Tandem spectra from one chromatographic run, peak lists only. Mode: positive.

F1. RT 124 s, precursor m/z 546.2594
productMz = np.array([428.8517, 446.8640, 454.8278, 472.8394, 476.8058, 477.8072, 494.8179, 495.8185, 506.8326, 546.2552])
rel_int = np.array([100.0, 42.0, 43.0, 18.9, 48.9, 17.0, 39.9, 18.8, 16.6, 27.9])

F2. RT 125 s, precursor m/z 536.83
productMz = np.array([107.9673, 167.0552, 299.0599, 300.0617, 344.9767, 415.0360, 467.8019, 485.8129, 495.7954, 496.8084])
rel_int = np.array([19.5, 33.2, 100.0, 27.4, 14.9, 20.8, 46.1, 43.8, 43.5, 15.4])

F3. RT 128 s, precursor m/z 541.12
productMz = np.array([428.8522, 429.8511, 430.8487, 446.8615, 447.8629, 448.8627, 452.8253, 466.8181, 476.8138, 541.1195])
rel_int = np.array([48.9, 32.0, 35.1, 31.0, 17.7, 16.7, 22.0, 28.6, 21.9, 100.0])

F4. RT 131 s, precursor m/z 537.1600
productMz = np.array([107.9668, 167.0551, 299.0606, 300.0610, 415.0365, 428.8517, 446.8630, 467.8017, 485.8122, 495.7963])
rel_int = np.array([21.5, 39.5, 100.0, 30.6, 22.9, 92.3, 62.6, 29.3, 28.3, 32.2])

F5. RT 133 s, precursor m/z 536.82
productMz = np.array([107.9671, 167.0552, 299.0605, 300.0602, 301.0587, 428.8509, 446.8621, 467.8003, 485.8132, 495.7989])
rel_int = np.array([16.4, 28.1, 100.0, 28.4, 16.2, 18.5, 18.3, 17.2, 22.4, 25.6])

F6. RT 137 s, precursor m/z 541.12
productMz = np.array([107.9670, 428.8520, 429.8512, 430.8487, 446.8628, 448.8593, 500.8485, 501.8516, 518.8547, 541.1169])
rel_int = np.array([22.4, 43.8, 27.7, 31.6, 28.4, 20.2, 100.0, 30.2, 22.1, 68.1])

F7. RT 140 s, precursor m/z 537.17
productMz = np.array([167.0546, 299.0603, 300.0618, 301.0579, 415.0336, 428.8513, 446.8628, 467.8065, 485.8126, 495.8006])
rel_int = np.array([31.7, 100.0, 27.3, 14.0, 16.7, 66.7, 55.0, 13.7, 20.1, 13.6])

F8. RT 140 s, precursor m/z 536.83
productMz = np.array([167.0546, 299.0606, 300.0607, 301.0580, 415.0353, 428.8500, 446.8575, 485.8132, 490.8393, 495.7979])
rel_int = np.array([37.2, 100.0, 32.4, 14.3, 16.2, 14.6, 13.7, 15.5, 13.1, 22.4])

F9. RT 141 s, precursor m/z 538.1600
productMz = np.array([167.0545, 299.0609, 300.0616, 301.0576, 428.8518, 429.8520, 446.8615, 464.8723, 485.8130, 495.7983])
rel_int = np.array([27.2, 81.0, 31.7, 20.3, 100.0, 21.5, 72.2, 18.9, 17.5, 20.9])

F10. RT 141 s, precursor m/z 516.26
productMz = np.array([107.9667, 232.9273, 250.9365, 335.1145, 353.1257, 362.8839, 428.8493, 429.8516, 446.8609, 450.8394])
rel_int = np.array([28.4, 46.9, 39.6, 33.4, 100.0, 43.2, 99.6, 32.4, 65.2, 30.6])

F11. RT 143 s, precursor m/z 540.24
productMz = np.array([107.9668, 160.0970, 428.8530, 429.8514, 430.8499, 446.8614, 448.8541, 466.8205, 500.8489, 518.8555])
rel_int = np.array([22.7, 59.7, 100.0, 24.7, 35.3, 73.8, 23.6, 26.0, 73.9, 24.0])

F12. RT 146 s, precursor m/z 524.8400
productMz = np.array([90.9770, 107.9671, 288.9214, 304.8945, 370.8740, 392.8569, 428.8524, 430.8506, 446.8621, 479.7769])
rel_int = np.array([55.3, 86.2, 91.9, 100.0, 72.7, 77.7, 86.5, 51.0, 68.2, 77.5])

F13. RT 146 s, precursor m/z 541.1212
productMz = np.array([90.9769, 107.9668, 160.0968, 220.9338, 288.9202, 362.8845, 428.8533, 430.8503, 466.8201, 541.1180])
rel_int = np.array([27.5, 22.5, 38.7, 31.2, 23.7, 20.0, 20.8, 24.9, 28.6, 100.0])

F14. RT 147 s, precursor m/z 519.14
productMz = np.array([90.9768, 107.9668, 123.9404, 167.0544, 220.9340, 299.0598, 350.8910, 378.8831, 383.0039, 406.8777])
rel_int = np.array([83.2, 86.6, 49.2, 45.1, 67.1, 91.6, 100.0, 62.8, 65.4, 46.8])

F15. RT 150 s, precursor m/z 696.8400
productMz = np.array([90.9768, 106.9506, 122.9243, 220.9334, 226.9506, 242.9243, 258.8982, 288.9204, 304.8944, 356.9074])
rel_int = np.array([6.8, 6.5, 15.8, 10.3, 7.2, 9.0, 7.7, 100.0, 9.7, 6.8])

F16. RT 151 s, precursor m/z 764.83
productMz = np.array([106.9505, 122.9243, 139.9143, 226.9506, 242.9244, 258.8983, 274.8719, 288.9204, 304.8940, 356.9074])
rel_int = np.array([8.6, 40.0, 11.3, 13.6, 16.5, 12.4, 9.3, 100.0, 17.4, 11.7])

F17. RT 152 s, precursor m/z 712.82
productMz = np.array([90.9771, 106.9508, 122.9244, 123.9403, 139.9146, 226.9508, 236.9072, 242.9253, 288.9205, 304.8945])
rel_int = np.array([10.2, 11.9, 13.8, 8.2, 18.4, 9.9, 4.7, 4.8, 73.7, 100.0])

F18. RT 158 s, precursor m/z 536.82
productMz = np.array([167.0549, 299.0601, 300.0620, 415.0343, 428.8550, 434.1165, 446.8605, 467.8037, 485.8140, 495.7973])
rel_int = np.array([35.6, 100.0, 25.5, 18.8, 25.3, 19.7, 17.4, 26.7, 20.8, 29.3])

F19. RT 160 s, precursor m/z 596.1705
productMz = np.array([85.0286, 127.0387, 272.0639, 344.0848, 353.0900, 425.1111, 434.1162, 435.1187, 515.1423, 516.1447])
rel_int = np.array([6.0, 6.2, 11.9, 16.4, 58.9, 12.3, 100.0, 12.8, 89.6, 16.0])

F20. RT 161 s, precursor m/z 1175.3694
productMz = np.array([434.1167, 515.1426, 585.1310, 689.2096, 747.1829, 748.1858, 851.2583, 1013.3121, 1014.3148, 1175.3651])
rel_int = np.array([4.8, 5.1, 21.9, 4.6, 53.4, 4.7, 6.3, 100.0, 40.7, 61.0])

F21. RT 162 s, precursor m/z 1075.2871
productMz = np.array([333.0468, 393.0679, 423.0789, 434.1164, 441.0897, 585.1315, 586.1345, 747.1832, 748.1866, 749.1894])
rel_int = np.array([2.7, 3.3, 17.3, 4.9, 14.0, 52.2, 12.0, 100.0, 30.4, 3.0])

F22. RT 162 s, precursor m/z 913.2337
productMz = np.array([321.0481, 363.0576, 423.0788, 424.0819, 441.0895, 442.0934, 585.1313, 586.1351, 587.1323])
rel_int = np.array([2.2, 2.3, 19.4, 3.5, 17.1, 3.1, 100.0, 23.0, 2.3])

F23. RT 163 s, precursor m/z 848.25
productMz = np.array([145.0490, 353.0900, 434.1161, 585.1317, 605.1739, 686.1997, 686.7011, 687.2026, 767.2261, 767.7271])
rel_int = np.array([10.5, 100.0, 50.9, 11.6, 16.9, 65.9, 36.7, 17.1, 14.4, 9.9])

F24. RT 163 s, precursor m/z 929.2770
productMz = np.array([353.0898, 434.1161, 435.1187, 515.1422, 516.1446, 585.1313, 747.1836, 767.2258, 767.7269, 768.2357])
rel_int = np.array([23.4, 100.0, 11.7, 36.2, 5.7, 57.6, 6.2, 15.5, 9.3, 5.0])

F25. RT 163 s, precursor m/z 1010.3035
productMz = np.array([325.1115, 353.0900, 434.1161, 515.1425, 516.1451, 585.1312, 596.1687, 596.6703, 848.2519, 848.7535])
rel_int = np.array([7.5, 14.9, 47.7, 100.0, 17.3, 6.6, 36.8, 17.8, 9.8, 8.2])

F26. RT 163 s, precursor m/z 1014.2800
productMz = np.array([247.0376, 349.0692, 423.0795, 441.0898, 585.1315, 586.1353, 689.2046, 851.2598, 852.2630, 853.2642])
rel_int = np.array([2.2, 3.3, 10.8, 10.9, 100.0, 20.5, 3.6, 53.9, 22.7, 6.3])

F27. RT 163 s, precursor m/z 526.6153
productMz = np.array([85.0286, 305.0439, 312.0421, 314.0499, 321.0482, 345.1013, 365.1039, 366.1075, 386.0711, 395.0758])
rel_int = np.array([7.2, 10.1, 14.0, 21.3, 13.5, 8.8, 100.0, 13.2, 15.6, 8.2])

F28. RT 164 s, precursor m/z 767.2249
productMz = np.array([353.0900, 354.0921, 423.0789, 434.1161, 441.0897, 524.1479, 585.1313, 605.1739, 605.6754, 606.1158])
rel_int = np.array([100.0, 8.8, 13.5, 25.9, 13.9, 7.2, 9.8, 29.8, 14.7, 6.1])

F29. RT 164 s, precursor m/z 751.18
productMz = np.array([279.0372, 333.0479, 345.0487, 363.0592, 405.0686, 423.0790, 424.0830, 441.0896, 442.0928, 483.1009])
rel_int = np.array([10.7, 8.8, 10.7, 12.0, 8.8, 100.0, 16.5, 86.5, 13.5, 8.9])

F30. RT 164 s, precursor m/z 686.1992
productMz = np.array([127.0386, 145.0489, 272.0636, 353.0899, 354.0923, 434.1161, 443.1212, 524.1476, 524.6493, 525.1514])
rel_int = np.array([7.9, 18.0, 14.2, 100.0, 8.3, 17.4, 18.4, 52.9, 25.2, 9.7])

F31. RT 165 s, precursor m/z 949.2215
productMz = np.array([229.0277, 247.0385, 265.0492, 277.0485, 289.0483, 307.0590, 331.0589, 349.0695, 367.0800, 385.0901])
rel_int = np.array([15.5, 77.3, 23.2, 17.0, 29.6, 65.5, 25.8, 90.0, 100.0, 19.8])

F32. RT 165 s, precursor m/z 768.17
productMz = np.array([85.0287, 127.0389, 272.0638, 344.0849, 353.0900, 354.0920, 362.0950, 423.0787, 434.1165, 441.0893])
rel_int = np.array([5.5, 4.7, 12.0, 5.5, 100.0, 10.8, 5.0, 21.7, 20.2, 18.6])

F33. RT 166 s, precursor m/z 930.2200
productMz = np.array([85.0286, 353.0901, 423.0789, 434.1163, 435.1202, 441.0894, 515.1426, 585.1315, 586.1347, 596.1694])
rel_int = np.array([9.0, 45.2, 30.5, 76.9, 10.0, 16.5, 42.5, 100.0, 19.3, 10.7])

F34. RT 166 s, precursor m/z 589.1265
productMz = np.array([261.0269, 279.0375, 303.0376, 321.0479, 333.0476, 345.0481, 346.0513, 363.0582, 423.0791, 424.0831])
rel_int = np.array([25.7, 30.9, 10.7, 66.1, 13.1, 72.8, 9.3, 25.8, 100.0, 16.5])

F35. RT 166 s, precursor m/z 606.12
productMz = np.array([272.0640, 279.0373, 281.0692, 321.0480, 345.0476, 353.0901, 362.0955, 423.0790, 443.1214, 444.0645])
rel_int = np.array([95.7, 22.4, 46.7, 60.1, 22.7, 100.0, 42.5, 32.6, 59.9, 76.8])

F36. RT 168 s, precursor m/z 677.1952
productMz = np.array([344.0851, 353.0900, 425.1109, 434.1161, 507.1455, 515.1423, 596.1688, 596.6702, 597.1709, 631.1747])
rel_int = np.array([30.9, 72.2, 31.4, 72.2, 19.6, 97.3, 100.0, 52.3, 20.2, 21.9])

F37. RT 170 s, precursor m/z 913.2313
productMz = np.array([405.0672, 423.0790, 424.0831, 441.0901, 442.0919, 585.1314, 586.1353, 851.2308])
rel_int = np.array([2.2, 19.6, 3.0, 18.1, 2.7, 100.0, 22.9, 2.5])

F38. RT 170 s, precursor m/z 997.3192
productMz = np.array([92.0392, 365.1068, 507.0323, 585.1304, 607.1143, 669.0850, 670.1075, 683.0985, 687.0971, 997.3170])
rel_int = np.array([5.9, 3.3, 10.2, 6.8, 6.9, 17.1, 14.5, 3.3, 9.1, 100.0])

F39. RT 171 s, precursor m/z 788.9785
productMz = np.array([247.0377, 346.0395, 349.0677, 416.9397, 428.8511, 434.9493, 446.8615, 464.8720, 467.2087, 512.9283])
rel_int = np.array([15.3, 72.9, 15.8, 18.8, 15.9, 29.4, 21.1, 15.7, 100.0, 21.7])

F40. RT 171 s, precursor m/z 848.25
productMz = np.array([127.0388, 145.0489, 325.1113, 353.0898, 434.1159, 515.1423, 585.1307, 596.1674, 686.1986, 686.6998])
rel_int = np.array([20.3, 59.6, 44.4, 100.0, 82.7, 48.3, 21.1, 23.8, 53.5, 33.8])

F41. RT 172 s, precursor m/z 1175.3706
productMz = np.array([140.0679, 321.9295, 365.1045, 689.2016, 848.1210, 917.6746, 1013.3126, 1014.3177, 1039.4843, 1175.3625])
rel_int = np.array([3.9, 3.9, 6.6, 4.0, 6.5, 4.0, 100.0, 29.2, 4.3, 70.1])

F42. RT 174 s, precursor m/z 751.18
productMz = np.array([279.0378, 333.0486, 345.0490, 363.0568, 405.0699, 423.0790, 424.0817, 441.0898, 442.0927, 483.0979])
rel_int = np.array([12.6, 12.2, 12.6, 15.3, 10.0, 100.0, 12.1, 92.7, 13.3, 10.1])

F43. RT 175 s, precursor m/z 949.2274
productMz = np.array([92.0395, 247.0390, 265.0485, 289.0481, 307.0583, 331.0584, 349.0693, 367.0798, 385.0889, 409.0904])
rel_int = np.array([26.1, 69.6, 19.9, 26.9, 58.3, 25.6, 76.2, 100.0, 19.3, 19.9])

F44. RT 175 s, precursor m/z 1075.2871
productMz = np.array([92.0394, 333.0456, 423.0786, 424.0846, 441.0888, 585.1314, 586.1363, 747.1823, 748.1846, 815.0846])
rel_int = np.array([6.8, 2.9, 13.5, 3.0, 12.6, 49.2, 12.6, 100.0, 29.8, 2.8])

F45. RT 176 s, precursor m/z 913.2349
productMz = np.array([92.0395, 363.0564, 405.0693, 423.0798, 441.0899, 442.0929, 585.1313, 586.1341])
rel_int = np.array([2.6, 2.8, 2.7, 20.3, 15.7, 3.0, 100.0, 23.6])

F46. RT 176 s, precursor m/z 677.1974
productMz = np.array([344.0846, 353.0899, 425.1111, 434.1160, 506.1383, 515.1425, 516.1438, 596.1688, 596.6707, 597.1703])
rel_int = np.array([29.2, 59.3, 31.3, 75.2, 12.1, 89.0, 17.2, 100.0, 53.4, 19.2])

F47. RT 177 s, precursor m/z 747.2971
productMz = np.array([107.9669, 123.0554, 298.1516, 465.9810, 483.9925, 527.1559, 555.6236, 562.0034, 689.2087, 747.2930])
rel_int = np.array([1.3, 1.6, 1.3, 5.6, 11.5, 1.3, 1.2, 3.7, 1.4, 100.0])

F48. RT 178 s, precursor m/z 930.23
productMz = np.array([321.0459, 353.0897, 423.0808, 434.1151, 441.0938, 445.6509, 515.1406, 561.1962, 585.1315, 586.1335])
rel_int = np.array([3.1, 12.4, 25.1, 23.3, 20.4, 2.6, 4.0, 3.6, 100.0, 27.2])

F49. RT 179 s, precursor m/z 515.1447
productMz = np.array([85.0287, 127.0388, 263.0589, 272.0640, 281.0692, 344.0848, 353.0898, 354.0924, 434.1161, 435.1183])
rel_int = np.array([8.1, 8.6, 4.4, 18.7, 5.7, 10.0, 89.6, 8.9, 100.0, 12.3])

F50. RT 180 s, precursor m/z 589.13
productMz = np.array([85.0286, 261.0268, 279.0372, 321.0480, 333.0463, 345.0488, 353.0901, 363.0578, 423.0794, 424.0827])
rel_int = np.array([10.4, 19.8, 23.8, 69.8, 10.9, 59.0, 13.6, 22.6, 100.0, 16.3])

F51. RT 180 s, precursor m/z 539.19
productMz = np.array([231.0422, 359.1295, 360.1334, 428.8510, 429.8500, 430.8461, 446.8623, 448.8558, 523.0944, 539.1936])
rel_int = np.array([11.0, 100.0, 16.9, 50.2, 8.9, 10.9, 32.3, 9.7, 9.5, 41.1])

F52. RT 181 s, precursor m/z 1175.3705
productMz = np.array([140.0674, 298.0822, 585.1209, 747.1813, 796.0220, 848.1290, 851.2695, 1013.3112, 1014.3207, 1175.3650])
rel_int = np.array([4.1, 5.5, 4.4, 6.5, 3.7, 5.4, 4.2, 100.0, 36.7, 55.1])

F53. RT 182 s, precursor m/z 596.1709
productMz = np.array([85.0286, 272.0638, 344.0845, 353.0897, 425.1101, 434.1160, 435.1180, 515.1422, 516.1444, 559.3928])
rel_int = np.array([7.5, 10.1, 15.5, 63.3, 8.7, 100.0, 12.8, 84.4, 14.4, 7.4])

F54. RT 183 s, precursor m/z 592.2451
productMz = np.array([196.0824, 222.0975, 238.0925, 240.1080, 241.1111, 355.0696])
rel_int = np.array([10.7, 4.4, 5.7, 100.0, 10.9, 2.6])

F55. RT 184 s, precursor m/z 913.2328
productMz = np.array([321.0473, 363.0571, 423.0787, 424.0803, 441.0901, 442.0948, 585.1317, 586.1349])
rel_int = np.array([2.5, 2.9, 18.3, 2.5, 15.7, 2.3, 100.0, 22.7])

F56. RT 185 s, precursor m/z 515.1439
productMz = np.array([85.0287, 127.0387, 263.0586, 272.0641, 281.0693, 344.0849, 353.0900, 354.0923, 434.1163, 435.1192])
rel_int = np.array([7.7, 7.6, 4.6, 18.1, 6.8, 9.8, 83.2, 8.8, 100.0, 13.4])

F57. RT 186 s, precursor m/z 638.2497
productMz = np.array([156.0509, 210.0612, 236.0769, 254.0871, 255.0915, 272.0976, 273.1006, 318.9852, 434.1491, 474.0959])
rel_int = np.array([12.5, 8.5, 4.3, 62.5, 8.5, 100.0, 13.0, 7.4, 3.5, 6.1])

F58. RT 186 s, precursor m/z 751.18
productMz = np.array([279.0371, 345.0474, 363.0577, 405.0685, 423.0788, 424.0824, 441.0894, 442.0957, 483.1003, 585.1266])
rel_int = np.array([11.9, 12.6, 12.9, 9.7, 100.0, 15.4, 83.1, 11.7, 11.0, 8.2])

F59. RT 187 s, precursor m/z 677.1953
productMz = np.array([344.0847, 353.0900, 425.1111, 434.1160, 506.1376, 515.1426, 516.1446, 596.1685, 596.6698, 597.1713])
rel_int = np.array([31.2, 58.1, 36.0, 64.7, 13.7, 99.6, 15.5, 100.0, 54.8, 27.0])

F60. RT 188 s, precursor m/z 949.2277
productMz = np.array([247.0387, 265.0481, 277.0480, 289.0489, 307.0588, 331.0579, 349.0695, 367.0790, 385.0903, 409.0893])
rel_int = np.array([74.8, 20.9, 11.8, 25.8, 68.4, 21.0, 92.0, 100.0, 11.9, 9.1])

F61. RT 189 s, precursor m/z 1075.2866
productMz = np.array([418.1471, 423.0820, 441.0916, 483.4865, 585.1305, 586.1356, 747.1834, 748.1881])
rel_int = np.array([2.2, 11.5, 14.7, 2.5, 53.7, 10.3, 100.0, 30.1])

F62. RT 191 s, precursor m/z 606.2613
productMz = np.array([196.0823, 222.0977, 238.0928, 240.1080, 241.1112])
rel_int = np.array([11.6, 5.2, 5.9, 100.0, 10.5])

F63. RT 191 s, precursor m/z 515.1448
productMz = np.array([85.0287, 127.0387, 272.0638, 281.0694, 344.0847, 353.0900, 354.0922, 434.1164, 435.1188, 472.8153])
rel_int = np.array([7.8, 8.1, 20.1, 6.1, 9.6, 89.6, 10.4, 100.0, 16.8, 5.2])

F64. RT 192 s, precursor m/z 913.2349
productMz = np.array([423.0784, 424.0827, 441.0891, 442.0912, 585.1318, 586.1362])
rel_int = np.array([18.3, 2.4, 15.6, 2.5, 100.0, 20.1])

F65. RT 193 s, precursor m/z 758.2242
productMz = np.array([344.0848, 353.0901, 425.1109, 434.1154, 506.1371, 515.1416, 596.1682, 677.1953, 677.6961, 678.1971])
rel_int = np.array([25.7, 54.0, 71.8, 68.9, 31.9, 46.7, 61.3, 100.0, 53.7, 24.4])

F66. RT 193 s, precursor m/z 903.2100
productMz = np.array([80.9485, 81.9442, 103.0114, 346.6856, 423.0779, 434.3378, 441.0902, 465.7387, 585.1304, 586.1332])
rel_int = np.array([5.9, 4.1, 4.3, 5.0, 17.7, 4.6, 8.9, 4.5, 100.0, 22.7])

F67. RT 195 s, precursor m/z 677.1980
productMz = np.array([344.0848, 353.0894, 425.1106, 434.1156, 506.1390, 515.1420, 516.1462, 596.1696, 596.6668, 597.1718])
rel_int = np.array([26.7, 48.9, 25.8, 84.9, 7.6, 100.0, 13.9, 94.6, 46.9, 15.1])

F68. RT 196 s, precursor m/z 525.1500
productMz = np.array([80.9482, 279.0738, 347.0986, 365.1043, 428.8296, 446.8391, 479.1404, 485.3567, 486.3596, 487.3620])
rel_int = np.array([9.5, 11.5, 9.6, 89.3, 21.9, 9.7, 23.7, 100.0, 45.3, 26.7])

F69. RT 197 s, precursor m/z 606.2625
productMz = np.array([196.0821, 222.0979, 238.0924, 240.1080, 241.1109])
rel_int = np.array([11.2, 4.9, 9.3, 100.0, 11.1])

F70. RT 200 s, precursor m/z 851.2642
productMz = np.array([566.5628, 689.2066, 690.2067, 724.3031, 775.0059, 851.2620])
rel_int = np.array([4.4, 100.0, 23.2, 4.1, 4.0, 25.5])

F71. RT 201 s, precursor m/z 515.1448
productMz = np.array([272.0638, 344.0840, 353.0897, 353.1260, 428.8416, 434.1161, 435.1185, 446.8588, 450.8399, 472.8159])
rel_int = np.array([19.9, 9.8, 89.1, 10.1, 11.9, 100.0, 15.4, 10.6, 13.5, 14.5])

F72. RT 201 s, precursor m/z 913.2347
productMz = np.array([140.9606, 245.0723, 336.1807, 416.5057, 423.0800, 441.0912, 469.1754, 585.1324, 586.1321, 691.5500])
rel_int = np.array([3.6, 3.6, 4.3, 3.8, 21.5, 11.7, 4.8, 100.0, 21.9, 4.4])

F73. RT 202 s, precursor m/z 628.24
productMz = np.array([424.8343, 436.9350, 518.7806, 534.7847, 543.7682, 554.7607, 570.7689, 586.7705, 626.2250, 628.2407])
rel_int = np.array([3.6, 4.7, 4.0, 4.4, 4.6, 3.6, 3.8, 3.5, 10.5, 100.0])

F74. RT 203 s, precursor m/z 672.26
productMz = np.array([80.9483, 92.0384, 225.0606, 240.1080, 370.0224, 382.6569, 397.7987, 574.7154, 621.2259, 626.2000])
rel_int = np.array([27.1, 13.2, 7.5, 100.0, 7.5, 8.6, 6.9, 7.3, 7.1, 7.3])

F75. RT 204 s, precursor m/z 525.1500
productMz = np.array([279.0724, 321.0850, 347.1009, 365.1057, 405.1057, 461.1309, 479.1416, 485.3560, 486.3588, 487.3607])
rel_int = np.array([30.0, 39.2, 36.5, 80.8, 23.9, 35.5, 60.9, 100.0, 42.5, 36.8])

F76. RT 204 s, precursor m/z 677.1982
productMz = np.array([344.0849, 353.0902, 425.1115, 434.1172, 435.1160, 515.1440, 578.7493, 596.1695, 596.6683, 597.1708])
rel_int = np.array([27.5, 76.5, 25.2, 73.1, 7.9, 78.5, 8.4, 100.0, 72.9, 21.8])

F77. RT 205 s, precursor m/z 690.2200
productMz = np.array([80.9481, 92.0457, 151.8952, 328.9035, 337.0413, 524.1637, 527.1559, 528.1589, 567.7335, 585.7581])
rel_int = np.array([8.5, 9.9, 5.0, 4.6, 5.6, 28.4, 100.0, 19.5, 5.3, 5.5])

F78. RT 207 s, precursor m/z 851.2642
productMz = np.array([92.0465, 153.8349, 288.0111, 538.4860, 689.2084, 690.2103, 837.1746, 851.2519])
rel_int = np.array([13.0, 7.1, 6.0, 6.6, 100.0, 27.1, 7.4, 29.8])

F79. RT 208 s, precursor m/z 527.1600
productMz = np.array([321.0836, 365.1040, 366.1061, 368.8859, 410.8418, 428.8517, 446.8620, 451.8693, 464.8743, 527.1563])
rel_int = np.array([6.1, 72.5, 11.4, 10.8, 9.6, 100.0, 69.5, 10.1, 12.0, 41.8])

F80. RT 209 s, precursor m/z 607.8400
productMz = np.array([92.0472, 196.0821, 222.0981, 240.1080, 241.1116, 548.7974, 549.7943, 566.8098, 567.8018])
rel_int = np.array([2.3, 13.9, 5.0, 100.0, 13.6, 9.1, 2.2, 10.5, 2.1])

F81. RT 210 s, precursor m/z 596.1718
productMz = np.array([272.0651, 344.0847, 353.0897, 434.1167, 500.7787, 515.1425, 516.1464, 518.7877, 532.7914, 554.7811])
rel_int = np.array([13.9, 13.8, 60.9, 100.0, 14.1, 79.6, 14.7, 15.1, 14.3, 13.8])

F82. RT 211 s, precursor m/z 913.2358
productMz = np.array([80.9481, 114.1544, 254.1791, 263.0773, 423.0784, 441.0913, 585.1323, 586.1354, 593.3483, 789.8907])
rel_int = np.array([6.5, 6.0, 6.3, 6.2, 22.6, 13.9, 100.0, 25.6, 7.3, 7.1])

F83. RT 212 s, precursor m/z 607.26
productMz = np.array([80.9481, 92.0395, 196.0820, 222.0976, 240.1081, 241.1115, 548.7934, 566.8035])
rel_int = np.array([5.3, 2.7, 11.2, 4.9, 100.0, 12.2, 2.6, 2.4])

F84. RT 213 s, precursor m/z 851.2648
productMz = np.array([212.2310, 304.7691, 604.2747, 607.4190, 689.2056, 690.2091, 731.7302, 769.8275, 814.2211, 846.3225])
rel_int = np.array([5.6, 7.1, 7.1, 7.6, 100.0, 13.3, 7.4, 6.5, 6.6, 6.7])

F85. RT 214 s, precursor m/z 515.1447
productMz = np.array([107.9669, 272.0645, 353.0895, 434.1162, 444.8258, 450.8382, 452.8253, 454.8113, 472.8157, 492.8174])
rel_int = np.array([13.8, 21.1, 77.7, 100.0, 14.9, 18.4, 14.1, 12.8, 32.7, 17.5])

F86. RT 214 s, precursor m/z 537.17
productMz = np.array([167.0547, 299.0603, 300.0618, 301.0576, 415.0340, 428.8531, 446.8626, 464.8743, 474.7975, 492.8079])
rel_int = np.array([42.1, 98.0, 30.5, 18.8, 16.5, 100.0, 85.9, 22.4, 34.1, 18.3])

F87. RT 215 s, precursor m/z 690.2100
productMz = np.array([55.0341, 80.9478, 113.9873, 356.0255, 381.3922, 419.1259, 435.1691, 514.7656, 527.1563, 528.1590])
rel_int = np.array([4.8, 6.7, 5.7, 5.8, 7.0, 6.5, 6.4, 6.2, 100.0, 27.5])

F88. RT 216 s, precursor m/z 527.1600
productMz = np.array([92.0387, 365.1044, 366.1074, 368.8857, 410.8413, 428.8523, 446.8627, 457.8048, 505.7669, 527.1554])
rel_int = np.array([6.8, 100.0, 14.5, 12.8, 9.0, 89.2, 57.5, 5.1, 6.3, 67.0])

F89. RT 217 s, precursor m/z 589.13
productMz = np.array([107.9671, 200.9317, 249.0472, 296.9524, 321.0483, 329.0129, 333.0451, 345.0480, 423.0792, 426.9892])
rel_int = np.array([10.6, 26.3, 19.5, 24.7, 33.2, 34.9, 8.7, 44.0, 49.6, 100.0])

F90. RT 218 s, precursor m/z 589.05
productMz = np.array([200.9318, 249.0473, 279.0374, 296.9509, 321.0485, 329.0137, 345.0474, 423.0786, 426.9893, 498.8100])
rel_int = np.array([16.1, 14.9, 17.6, 28.8, 29.2, 9.0, 24.1, 44.7, 100.0, 13.6])

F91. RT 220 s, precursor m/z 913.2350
productMz = np.array([67.9880, 92.0386, 107.9667, 141.9903, 423.0780, 441.0919, 458.5239, 527.2968, 585.1302, 586.1354])
rel_int = np.array([4.1, 12.9, 18.5, 4.7, 8.5, 26.0, 5.3, 4.9, 100.0, 22.6])

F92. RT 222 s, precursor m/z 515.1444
productMz = np.array([272.0637, 353.0895, 353.1264, 428.8485, 434.1162, 435.1179, 444.8328, 450.8401, 452.8255, 472.8210])
rel_int = np.array([15.3, 83.1, 11.1, 21.4, 100.0, 14.2, 12.2, 13.3, 15.4, 12.0])

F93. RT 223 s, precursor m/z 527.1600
productMz = np.array([92.0465, 107.9667, 136.0609, 365.1042, 366.1089, 410.8373, 428.8521, 446.8616, 464.8781, 527.1563])
rel_int = np.array([7.1, 24.7, 5.3, 100.0, 10.8, 13.5, 90.2, 53.9, 8.1, 60.7])

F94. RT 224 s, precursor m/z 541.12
productMz = np.array([364.9450, 386.8507, 428.8519, 429.8528, 430.8486, 446.8637, 447.8618, 448.8610, 478.7889, 541.1183])
rel_int = np.array([8.7, 11.3, 62.9, 47.3, 52.7, 42.2, 31.9, 38.4, 8.4, 100.0])

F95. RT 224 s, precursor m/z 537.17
productMz = np.array([167.0549, 299.0604, 300.0606, 301.0583, 415.0342, 428.8517, 446.8619, 464.8736, 467.7977, 495.7967])
rel_int = np.array([28.1, 77.0, 27.0, 11.7, 12.3, 100.0, 76.4, 18.9, 14.2, 11.7])

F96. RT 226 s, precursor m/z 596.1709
productMz = np.array([85.0286, 272.0644, 344.0859, 353.0902, 425.1125, 434.1156, 435.1194, 515.1426, 516.1441, 531.7708])
rel_int = np.array([11.1, 13.4, 22.3, 66.7, 15.3, 99.2, 13.8, 100.0, 20.8, 9.0])

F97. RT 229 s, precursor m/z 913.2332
productMz = np.array([107.9663, 328.7511, 369.0226, 423.0792, 441.0889, 469.1679, 571.9519, 585.1319, 586.1322, 746.8642])
rel_int = np.array([6.1, 4.4, 4.3, 25.3, 17.4, 4.4, 4.8, 100.0, 17.8, 4.8])

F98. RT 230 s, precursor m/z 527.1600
productMz = np.array([97.0285, 136.0611, 365.1040, 366.1079, 428.8522, 446.8634, 452.8340, 459.7971, 462.8147, 527.1581])
rel_int = np.array([14.9, 50.0, 100.0, 15.9, 57.5, 36.5, 8.1, 8.5, 7.6, 70.3])

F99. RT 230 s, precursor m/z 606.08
productMz = np.array([97.0284, 107.9669, 138.0543, 144.0654, 152.0561, 168.0648, 186.0752, 204.0860, 240.1087])
rel_int = np.array([10.1, 2.3, 13.8, 2.9, 100.0, 13.4, 16.5, 21.9, 8.1])

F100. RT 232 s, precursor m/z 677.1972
productMz = np.array([97.0286, 344.0848, 353.0902, 425.1099, 434.1157, 506.1356, 515.1418, 596.1693, 596.6699, 597.1699])
rel_int = np.array([17.6, 38.6, 49.0, 36.6, 62.5, 16.2, 92.6, 100.0, 58.5, 25.0])

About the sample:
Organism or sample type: Nostoc punctiforme
Instrument: Q Exactive
Preparation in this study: Colonies and surrounding agar extracted; analysed by UPLC-MS on a Q Exactive.
Extract: colony and surrounding agar
Genotype: wild type
Strain: ATCC 29133 (PCC 73102)
Dataset: Nostoc punctiforme ATCC 29133
MassIVE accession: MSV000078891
